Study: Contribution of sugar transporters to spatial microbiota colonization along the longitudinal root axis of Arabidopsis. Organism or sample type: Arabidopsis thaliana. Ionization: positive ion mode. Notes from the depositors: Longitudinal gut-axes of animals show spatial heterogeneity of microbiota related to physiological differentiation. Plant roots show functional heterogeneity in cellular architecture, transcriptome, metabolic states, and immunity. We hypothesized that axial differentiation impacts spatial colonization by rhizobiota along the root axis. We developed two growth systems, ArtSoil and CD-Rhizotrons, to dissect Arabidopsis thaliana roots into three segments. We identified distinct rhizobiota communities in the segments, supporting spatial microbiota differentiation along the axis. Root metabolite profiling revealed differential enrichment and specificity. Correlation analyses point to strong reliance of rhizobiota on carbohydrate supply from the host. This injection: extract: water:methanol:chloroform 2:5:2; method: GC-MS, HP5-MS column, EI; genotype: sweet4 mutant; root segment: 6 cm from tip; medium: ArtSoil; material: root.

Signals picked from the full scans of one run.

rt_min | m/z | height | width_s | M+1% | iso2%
6.64 | 170.1 | 1.9e3 | 2 | - | -
6.66 | 92.0 | 1.6e3 | 2 | - | -
6.67 | 151.9 | 1.9e3 | 1 | - | -
6.68 | 244.0 | 1.0e4 | 1 | 19 | 8
6.68 | 151.0 | 4.8e3 | 2 | - | -
6.68 | 274.0 | 1.4e3 | 1 | 30 | -
6.68 | 83.1 | 2.8e3 | 2 | - | -
6.68 | 89.0 | 4.2e3 | 2 | - | -
6.68 | 111.0 | 2.5e3 | 2 | - | -
6.69 | 112.1 | 4.1e3 | 2 | - | -
6.69 | 61.0 | 3.6e3 | 2 | - | -
6.69 | 98.0 | 2.6e3 | 3 | - | -
6.69 | 101.9 | 2.1e3 | 2 | - | -
6.69 | 190.1 | 8.8e3 | 1 | - | -
6.69 | 191.0 | 2.8e3 | 2 | - | -
6.69 | 101.0 | 2.2e3 | 3 | - | -
6.70 | 100.0 | 5.6e3 | 2 | - | -
6.70 | 218.1 | 4.9e3 | 1 | 23 | 13
6.70 | 94.0 | 2.7e3 | 1 | - | -
6.70 | 128.0 | 2.7e3 | 2 | - | -
6.70 | 114.0 | 2.0e3 | 2 | - | -
6.70 | 192.0 | 1.5e3 | 1 | - | -
6.70 | 85.1 | 1.0e4 | 2 | - | -
6.70 | 84.1 | 5.0e3 | 2 | - | -
6.70 | 113.1 | 3.7e3 | 2 | - | -
6.70 | 99.1 | 2.0e3 | 2 | - | -
6.71 | 204.0 | 2.7e3 | 1 | 25 | 15
6.75 | 217.0 | 1.5e3 | 2 | - | -
6.78 | 71.1 | 6.5e3 | 3 | - | -
6.78 | 85.1 | 4.5e3 | 3 | - | -
6.80 | 155.0 | 1.5e3 | 2 | - | -
6.82 | 142.0 | 4.2e3 | 3 | - | -
6.82 | 160.0 | 1.7e3 | 2 | - | -
6.83 | 145.0 | 1.6e3 | 2 | - | -
6.87 | 225.0 | 6.1e3 | 2 | 19 | 14
6.87 | 240.0 | 6.1e3 | 1 | 18 | 10
6.87 | 155.0 | 6.0e3 | 2 | - | -
6.87 | 332.0 | 3.6e3 | 2 | 30 | 21
6.87 | 278.1 | 3.4e3 | 1 | 23 | 17
6.87 | 205.0 | 3.3e3 | 1 | - | -
6.87 | 221.0 | 3.3e3 | 1 | 25 | 16
6.87 | 156.0 | 1.7e3 | 2 | - | -
6.87 | 104.0 | 3.3e3 | 2 | - | -
6.87 | 103.0 | 1.0e4 | 2 | - | -
6.87 | 204.1 | 9.7e3 | 1 | - | -
6.87 | 176.1 | 5.1e3 | 1 | 23 | 14
6.88 | 80.0 | 6.6e3 | 2 | - | -
6.88 | 113.0 | 2.7e3 | 2 | - | -
6.88 | 124.1 | 1.1e4 | 1 | 14 | -
6.88 | 122.1 | 1.1e4 | 1 | - | -
6.88 | 67.1 | 1.0e4 | 2 | - | -
6.88 | 138.1 | 9.8e3 | 1 | - | -
6.88 | 81.1 | 8.9e3 | 2 | - | -
6.88 | 95.1 | 8.9e3 | 2 | - | -
6.88 | 141.1 | 7.8e3 | 1 | - | -
6.88 | 123.1 | 7.5e3 | 1 | - | -
6.88 | 94.1 | 6.4e3 | 2 | - | -
6.88 | 68.0 | 5.3e3 | 2 | - | -
6.88 | 105.0 | 5.0e3 | 3 | - | -
6.88 | 108.0 | 4.9e3 | 2 | - | -
6.88 | 112.1 | 4.6e3 | 2 | - | -
6.88 | 101.1 | 4.1e3 | 2 | - | -
6.88 | 140.1 | 3.4e3 | 2 | - | -
6.88 | 121.1 | 3.0e3 | 2 | - | -
6.88 | 114.0 | 2.6e3 | 2 | - | -
6.89 | 111.0 | 5.3e3 | 1 | - | -
6.89 | 93.0 | 4.6e3 | 2 | - | -
6.89 | 109.0 | 2.4e3 | 2 | - | -
6.89 | 65.0 | 2.3e3 | 2 | - | -
6.89 | 168.1 | 1.4e3 | 2 | - | -
6.92 | 193.0 | 2.2e3 | 2 | - | -
6.92 | 207.0 | 5.4e3 | 2 | 24 | 19
6.92 | 265.0 | 4.9e3 | 1 | 28 | -
6.92 | 249.0 | 2.9e3 | 1 | 24 | -
6.92 | 191.0 | 2.9e3 | 2 | - | -
6.92 | 266.9 | 1.9e3 | 2 | 26 | 18
6.92 | 325.1 | 1.0e4 | 1 | 35 | 21
6.93 | 228.0 | 4.9e3 | 1 | - | -
6.93 | 129.0 | 2.2e3 | 2 | - | -
6.95 | 121.0 | 3.3e3 | 2 | - | -
6.95 | 96.1 | 1.2e4 | 2 | - | -
6.95 | 124.1 | 1.1e4 | 2 | 17 | -
6.95 | 81.1 | 1.0e4 | 2 | - | -
6.95 | 67.0 | 9.2e3 | 2 | - | -
6.95 | 122.1 | 8.7e3 | 2 | - | -
6.95 | 95.0 | 8.2e3 | 2 | - | -
6.95 | 94.1 | 6.7e3 | 1 | - | -
6.95 | 123.1 | 6.7e3 | 1 | - | -
6.95 | 80.0 | 6.6e3 | 2 | - | -
6.95 | 111.1 | 5.0e3 | 2 | - | -
6.95 | 112.1 | 5.0e3 | 2 | - | -
6.95 | 108.0 | 4.2e3 | 2 | - | -
6.95 | 140.1 | 3.4e3 | 2 | - | -
6.95 | 65.0 | 2.2e3 | 2 | - | -
6.95 | 141.1 | 8.8e3 | 1 | - | -
6.95 | 138.1 | 8.7e3 | 2 | - | -
6.95 | 93.0 | 4.8e3 | 2 | - | -
6.95 | 101.0 | 3.3e3 | 2 | - | -
6.98 | 182.0 | 3.0e3 | 2 | - | -
6.98 | 168.0 | 2.7e3 | 2 | - | -
